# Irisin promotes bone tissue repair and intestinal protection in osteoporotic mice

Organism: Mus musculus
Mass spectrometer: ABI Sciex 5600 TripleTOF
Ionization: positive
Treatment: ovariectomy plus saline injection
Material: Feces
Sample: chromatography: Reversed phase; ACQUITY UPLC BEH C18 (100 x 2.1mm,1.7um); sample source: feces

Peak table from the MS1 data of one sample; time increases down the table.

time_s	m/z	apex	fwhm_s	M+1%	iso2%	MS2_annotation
135	188.0711	8.4e7	5	11	-
136	293.1919	1.8e7	4	28	-
137	137.0092	1.5e7	6	5	9
138	261.1452	1.3e7	8	11	-	gamma-Glutamylleucine, C11H20N2O5 [M+H]+
139	316.2130	1.1e7	5	15	-
141	99.0810	4.4e7	76	-	-	C6H11O+
142	129.0550	1.7e7	6	7	-
144	144.0811	6.3e7	3	-	-
145	190.0503	1.1e8	6	10	-
146	161.1077	1.9e7	6	10	-	C10H13N2+
146	245.1865	1.5e7	11	13	-	C12H25N2O3+
148	263.1397	1.7e7	16	16	-
148	114.0918	1.7e7	6	6	-	C6H12NO+
149	247.1083	1.0e7	5	13	-	C13H15N2O3+
150	316.2127	2.2e7	4	16	-	C16H30NO5+
151	130.1593	2.5e7	5	8	-
151	393.1526	1.4e7	4	15	-
152	208.0610	1.5e8	6	10	1	C10H10NO4+
152	162.0553	3.8e7	6	8	-	C9H8NO2+
152	300.1996	1.0e7	6	33	-
158	231.1134	1.1e7	8	16	-	Tetrahydroharman-3-carboxylic acid, C13H14N2O2 [M+H]+
163	269.1756	4.7e7	5	16	1	C15H25O4+
163	258.2072	2.6e7	6	14	-	C14H28NO3+
164	416.2289	9.9e6	7	22	4
165	193.1229	1.7e7	7	11	-
168	162.0553	1.2e7	3	-	-	C9H8NO2+
171	162.0553	3.3e7	4	9	-	C9H8NO2+
171	111.1173	1.4e7	6	8	-	C8H15+
174	192.0660	5.2e7	8	10	-	C10H10NO3+
174	146.0603	2.0e7	6	10	-	C9H8NO+
175	227.1283	1.2e7	7	11	-
176	182.0816	1.5e7	5	11	-
177	323.1609	2.9e7	4	16	2	C16H23N2O5+
188	182.0815	1.5e7	10	9	-	C9H12NO3+
190	134.0602	3.7e7	6	9	-
194	195.0656	1.6e7	5	9	-
195	303.1706	1.5e7	8	18	2	C17H23N2O3+
195	337.1763	1.0e7	6	18	3	C17H25N2O5+
197	374.2442	9.4e6	5	22	-	C21H32N3O3+
199	468.3075	1.0e7	12	26	4	C24H42N3O6+
203	109.1016	1.5e7	7	8	-
204	218.2118	7.7e7	5	13	-	C12H28NO2+
205	229.1438	1.3e7	5	12	-
206	313.1073	1.9e7	9	20	2	C18H17O5+
207	219.1747	2.0e7	5	16	-	C15H23O+
207	365.2804	1.6e7	4	21	-
207	182.0814	1.3e7	6	9	-
207	147.1129	1.2e7	4	7	-
208	262.2379	9.9e6	4	13	-
212	374.2440	3.8e7	4	23	2	C21H32N3O3+
212	332.1890	1.6e7	4	18	5	C16H30NO4S+
212	319.1653	6.8e7	9	18	2	C17H23N2O4+
212	346.2588	9.7e6	4	18	-
213	593.3329	3.3e8	4	35	-
213	406.2951	1.9e7	5	24	3
213	146.0600	1.0e7	6	7	-	C9H8NO+
214	591.3176	1.1e8	6	38	-
215	595.3482	7.1e7	5	34	8
216	329.2112	6.1e7	4	23	2
217	347.2219	2.3e7	6	21	3	C21H31O4+
218	439.3168	1.4e7	6	28	-	C24H43N2O5+
220	321.1810	4.4e7	5	18	2	C17H25N2O4+
220	452.3121	1.4e7	6	24	5	C24H42N3O5+
222	472.2449	1.4e7	6	29	-
222	480.2778	1.3e7	11	27	-
222	441.2023	1.0e7	4	26	-	C24H29N2O6+
223	183.0780	1.0e7	6	6	-
224	421.3066	1.2e7	6	27	-	C24H41N2O4+
226	303.1706	1.1e7	6	19	-
232	371.2584	3.4e7	8	28	-	C24H35O3+
233	381.3114	9.2e6	4	22	-	C22H41N2O3+
237	407.2908	9.9e6	4	24	-	C23H39N2O4+
237	188.2010	1.2e8	5	12	-	C11H26NO+
237	496.3092	9.7e6	4	30	-
241	377.2798	1.0e7	5	24	-
242	417.3363	1.0e7	9	27	-	C27H45O3+
244	246.2429	3.2e8	5	15	1	C14H32NO2+
244	345.2425	3.2e7	4	23	-	C22H33O3+
245	202.2166	1.7e7	5	12	-
246	413.3050	1.6e7	8	29	-
246	431.3158	1.6e7	8	28	-
247	207.0652	1.3e7	35	11	-	C11H11O4+
247	290.2691	1.1e7	4	16	-	C16H36NO3+
248	110.0203	9.9e6	113	-	-
251	395.2910	3.4e7	5	22	2	C22H39N2O4+
253	399.3228	9.5e6	4	22	-	C22H43N2O4+
255	274.1835	1.2e7	7	13	-	C14H28NO2S+
256	498.3247	4.7e7	5	30	4
257	379.2956	1.4e8	5	23	3	C22H39N2O3+
257	383.3267	2.0e7	4	21	-	C22H43N2O3+
262	389.2684	1.0e8	7	25	-	C24H37O4+
262	372.2617	1.5e7	11	-	-
266	415.3204	1.3e7	8	30	-
266	331.2266	1.2e7	9	24	-	C21H31O3+
266	897.5375	1.1e7	6	50	20
267	397.3096	1.5e7	7	33	-
268	405.2634	2.9e7	14	29	-
269	373.2733	2.1e9	11	26	4
269	355.2627	8.9e8	9	26	4	C24H35O2+
269	337.2523	4.8e7	10	30	3
269	343.2628	2.1e7	7	26	-
269	159.1166	1.8e7	11	14	-	C12H15+
269	313.2159	1.3e7	8	21	-
271	381.3111	2.1e7	7	23	-
271	429.2997	9.6e6	19	32	-	C27H41O4+
271	387.2528	1.7e7	16	26	-	C24H35O4+
272	327.2314	1.3e7	5	22	-
272	345.2420	1.2e7	4	27	-
273	431.3155	2.7e7	9	28	-	C27H43O4+
273	417.3360	2.4e7	7	27	4
273	399.3254	1.6e7	12	30	-
273	439.3175	1.3e7	5	29	-
273	799.5712	1.2e7	6	60	18
274	817.5807	1.4e8	10	55	16	C48H81O10+
275	489.3205	1.0e7	7	29	-	C29H45O6+
276	359.2577	2.3e7	5	24	-	C23H35O3+
276	341.2473	2.0e7	5	23	-
276	803.5656	1.1e7	5	58	15
278	274.2737	1.5e9	5	18	1
279	815.5657	9.5e7	5	49	-
279	813.5497	4.1e7	3	57	-	C48H77O10+
279	353.2472	1.6e8	6	27	-	C24H33O2+
279	371.2583	8.9e7	20	26	-	C24H35O3+
279	335.2367	1.9e7	5	26	-
280	389.2683	1.7e8	10	26	-	C24H37O4+
280	230.2476	1.2e8	5	16	1
281	318.3000	1.0e8	4	19	2
281	391.2839	8.2e8	6	27	4	C24H39O4+
282	407.2790	1.4e8	5	27	4
282	362.3260	1.8e7	5	22	-	C20H44NO4+
282	186.2215	1.1e7	5	11	-	C12H28N+
284	456.3318	1.1e7	4	-	-
286	272.2583	8.7e7	4	17	-	C16H34NO2+
286	464.2828	1.0e7	6	27	-
287	482.3301	1.6e7	14	32	-	C27H48NO4S+
288	387.2530	1.3e7	10	30	-
289	200.2372	1.4e7	5	13	-
290	473.3260	6.3e7	6	29	4	C29H45O5+
290	405.2637	4.9e7	5	26	-
290	455.3155	2.6e7	6	29	-	C29H43O4+
290	409.2950	2.5e7	4	21	-
291	424.3057	2.4e7	5	30	5
292	480.3140	4.6e7	5	27	2	C27H46NO4S+
292	423.2741	2.3e7	5	28	-
292	413.3049	1.3e7	27	28	-	C27H41O3+
293	423.3212	1.0e8	5	25	4
295	214.2529	1.2e7	5	16	-
296	457.3310	2.5e7	4	31	-	C29H45O4+
296	500.3042	1.3e7	5	32	-
301	90.8418	2.8e7	4	-	-
302	373.2734	7.3e8	12	26	4
302	799.5717	3.1e7	6	53	-
303	817.5807	6.3e8	6	51	16
303	355.2628	3.5e8	12	26	3	C24H35O2+
303	90.8420	3.8e7	4	-	-
303	454.3522	3.0e7	6	33	5
303	834.6075	2.3e7	8	62	18
303	90.9535	2.0e7	5	-	-
303	839.5629	1.3e7	6	56	17	C48H80NaO10+
305	200.0473	3.6e8	5	9	31
305	154.0417	6.5e7	5	9	35	C8H9ClN+
305	608.3345	5.1e7	4	37	30
305	426.3209	4.9e7	14	27	5
305	244.0370	1.4e7	5	13	28
305	198.0316	1.2e7	5	9	31	C9H9ClNO2+
305	437.3010	1.2e7	5	24	-
307	286.2738	1.6e7	4	18	-	C17H36NO2+
309	801.5859	6.3e7	5	55	15
309	462.3425	1.7e7	7	25	-
310	357.2786	7.2e8	6	26	3
310	375.2892	2.1e7	9	31	4
310	339.2681	1.7e7	7	26	-
310	81.0704	1.3e7	8	-	-
310	221.1535	1.2e7	9	17	-	C14H21O2+
311	302.3053	7.6e8	5	19	2
311	370.2953	1.5e7	7	23	-	CAR 14:1, C21H39NO4 [M+H]+
312	318.3002	3.2e7	4	18	-
313	346.3317	2.0e7	4	23	-	C20H44NO3+
313	387.2531	1.2e7	5	27	-	C24H35O4+
313	425.3373	9.8e6	5	24	-	C24H45N2O4+
313	258.2792	6.0e7	4	17	-
315	482.3302	1.2e8	5	32	4	C27H48NO4S+
315	288.2898	1.3e7	6	19	-
316	473.3262	1.9e7	7	32	-	C29H45O5+
316	214.2529	1.0e7	4	13	-
319	395.2946	2.1e7	6	28	-	C27H39O2+
319	501.3211	1.2e7	5	32	-	C30H45O6+
320	396.3108	9.7e6	4	-	-
322	315.2530	9.5e6	5	20	-
322	282.2791	9.7e7	4	19	2
323	300.2899	3.3e8	4	19	2
324	421.3063	2.4e7	11	27	4
324	403.2958	1.7e7	8	26	6
324	330.2276	1.0e7	7	17	-	C17H32NO5+
325	413.3051	3.3e7	9	29	-
325	492.3685	1.1e7	5	35	-
326	455.3156	2.6e7	6	28	-
328	372.3110	2.1e7	4	22	4
328	376.2596	9.1e7	5	21	3
328	421.3172	2.8e7	5	26	-
